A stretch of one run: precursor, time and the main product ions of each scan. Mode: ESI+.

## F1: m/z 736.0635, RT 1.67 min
115.0346 | 250
532.6672 | 50
622.0273 | 79
644.0115 | 1000
645.0145 | 125

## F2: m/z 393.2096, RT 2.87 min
84.0793 | 43
86.0967 | 55
110.0722 | 101
116.0695 | 55
120.0799 | 55
134.0966 | 51
185.0885 | 43
195.0367 | 47
223.0569 | 49
393.2099 | 1000

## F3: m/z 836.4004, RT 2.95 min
136.0787 | 78
244.1291 | 1000
245.1397 | 99
298.1779 | 69
324.1194 | 82
358.1710 | 254
365.1906 | 69
603.2825 | 81
644.0033 | 78
825.3830 | 78

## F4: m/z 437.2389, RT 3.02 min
84.0783 | 54
110.0705 | 74
116.0705 | 48
120.0808 | 148
127.0412 | 68
242.0966 | 50
320.0980 | 64
437.2356 | 1000

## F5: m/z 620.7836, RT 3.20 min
331.9522 | 102
393.9695 | 166
413.9793 | 99
415.9720 | 120
455.9868 | 166
475.9940 | 193
477.9889 | 310
540.0056 | 1000
541.0109 | 110
558.0167 | 280

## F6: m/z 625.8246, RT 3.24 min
158.0920 | 38
186.0882 | 47
257.1230 | 30
477.9911 | 44
540.0070 | 95
541.0106 | 116
559.0162 | 40
622.0298 | 443
623.0319 | 1000
624.0347 | 194

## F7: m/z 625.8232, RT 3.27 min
475.9932 | 31
477.9867 | 35
478.9891 | 28
540.0079 | 89
541.0063 | 104
558.0157 | 39
559.0187 | 31
622.0285 | 393
623.0323 | 1000
624.0327 | 197

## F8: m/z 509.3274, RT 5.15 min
415.2276 | 54
433.2314 | 49
463.2313 | 53
509.3218 | 1000

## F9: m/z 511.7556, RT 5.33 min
119.0850 | 215
198.0270 | 212
261.0314 | 496
279.0370 | 452
293.0195 | 246
335.0308 | 571
425.0959 | 355
481.0830 | 1000
500.2414 | 385
509.2817 | 221

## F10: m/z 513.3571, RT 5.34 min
93.0697 | 24
95.0863 | 23
279.0363 | 53
335.0282 | 28
425.0875 | 31
481.0889 | 92
500.2349 | 24
511.3590 | 28
513.3552 | 1000

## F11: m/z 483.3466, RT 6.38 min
322.0868 | 34
481.3267 | 378
483.3456 | 1000

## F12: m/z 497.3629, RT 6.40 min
135.1147 | 35
147.1158 | 40
184.0720 | 131
189.1622 | 71
219.1717 | 34
221.1901 | 37
313.2732 | 48
421.3463 | 50
495.3111 | 279
497.3617 | 1000

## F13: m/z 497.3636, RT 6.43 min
163.1482 | 52
175.1496 | 45
184.0725 | 124
195.0117 | 44
495.3062 | 202
495.3436 | 73
497.3595 | 1000

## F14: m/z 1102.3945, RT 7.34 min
481.3654 | 402
482.3697 | 108
483.3793 | 33
644.0115 | 1000
645.0117 | 125
646.0151 | 30

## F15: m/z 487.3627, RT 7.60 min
263.0463 | 92
319.1086 | 230
375.1710 | 174
376.1715 | 62
485.3274 | 37
487.3590 | 1000

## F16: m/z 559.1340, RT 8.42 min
146.9998 | 12
158.9633 | 14
269.0007 | 18
359.0704 | 12
559.1303 | 1000

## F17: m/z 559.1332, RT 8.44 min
559.1306 | 1000
559.3810 | 17

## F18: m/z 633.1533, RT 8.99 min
287.0069 | 9
299.0621 | 7
355.0675 | 17
357.0719 | 14
633.1503 | 1000

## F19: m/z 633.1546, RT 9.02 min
184.8906 | 12
223.0664 | 11
301.0587 | 16
355.0644 | 9
356.0756 | 9
357.0730 | 14
358.0777 | 11
359.0277 | 8
633.1505 | 1000

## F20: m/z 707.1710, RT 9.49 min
355.0651 | 35
357.0688 | 53
707.1685 | 1000

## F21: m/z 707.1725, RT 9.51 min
80.9478 | 7
223.0689 | 8
225.0627 | 11
300.0673 | 8
301.0576 | 8
355.0694 | 23
356.0687 | 12
357.0714 | 16
359.0305 | 11
707.1697 | 1000

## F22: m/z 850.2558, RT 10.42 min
223.0632 | 182
281.0511 | 127
285.0091 | 129
299.0626 | 302
355.0699 | 1000
356.0714 | 336
357.0685 | 196
359.0290 | 304
371.0993 | 308
429.0901 | 184

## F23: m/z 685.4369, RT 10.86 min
80.9484 | 48
115.9644 | 48
181.0843 | 111
184.9793 | 52
209.0777 | 131
299.1180 | 52
683.4561 | 50
685.4377 | 1000

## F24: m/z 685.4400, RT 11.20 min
685.4357 | 1000

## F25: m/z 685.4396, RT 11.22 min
685.4358 | 1000

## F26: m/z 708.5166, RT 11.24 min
439.2034 | 133
495.2664 | 713
496.2718 | 280
551.3273 | 966
552.3291 | 472
607.3912 | 1000
608.3962 | 418
663.4529 | 675
664.4522 | 404
665.4608 | 127

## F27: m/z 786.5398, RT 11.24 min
122.0955 | 244
124.0866 | 1000
495.2647 | 226
496.2695 | 99
551.3275 | 320
552.3305 | 153
607.3929 | 312
608.3958 | 120
663.4529 | 280
664.4575 | 156

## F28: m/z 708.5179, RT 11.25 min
439.2027 | 143
495.2652 | 1000
496.2701 | 266
551.3302 | 966
552.3326 | 402
607.3911 | 837
608.3942 | 342
609.3940 | 89
663.4502 | 721
664.4547 | 481

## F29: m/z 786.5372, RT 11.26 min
122.0970 | 259
124.0866 | 1000
495.2684 | 298
496.2701 | 114
551.3268 | 338
552.3338 | 136
607.3907 | 433
608.3913 | 179
663.4526 | 212
664.4532 | 212

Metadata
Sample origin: Mus musculus
Instrument: maXis
Preparation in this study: Samples extracted in 1:1 methanol/water with sulfamethazine, homogenized, dried and resuspended with sulfadimethoxine; C18 reversed-phase UHPLC-MS/MS on a Q-Exactive.
Study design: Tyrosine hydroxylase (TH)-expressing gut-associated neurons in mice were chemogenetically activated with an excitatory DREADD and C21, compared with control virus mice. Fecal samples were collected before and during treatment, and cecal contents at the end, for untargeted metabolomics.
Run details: genotype: TH-Cre; material: feces; time: day 1 of C21; treatment: control virus (no DREADD) with C21
Keywords: mouse, enteric nervous system
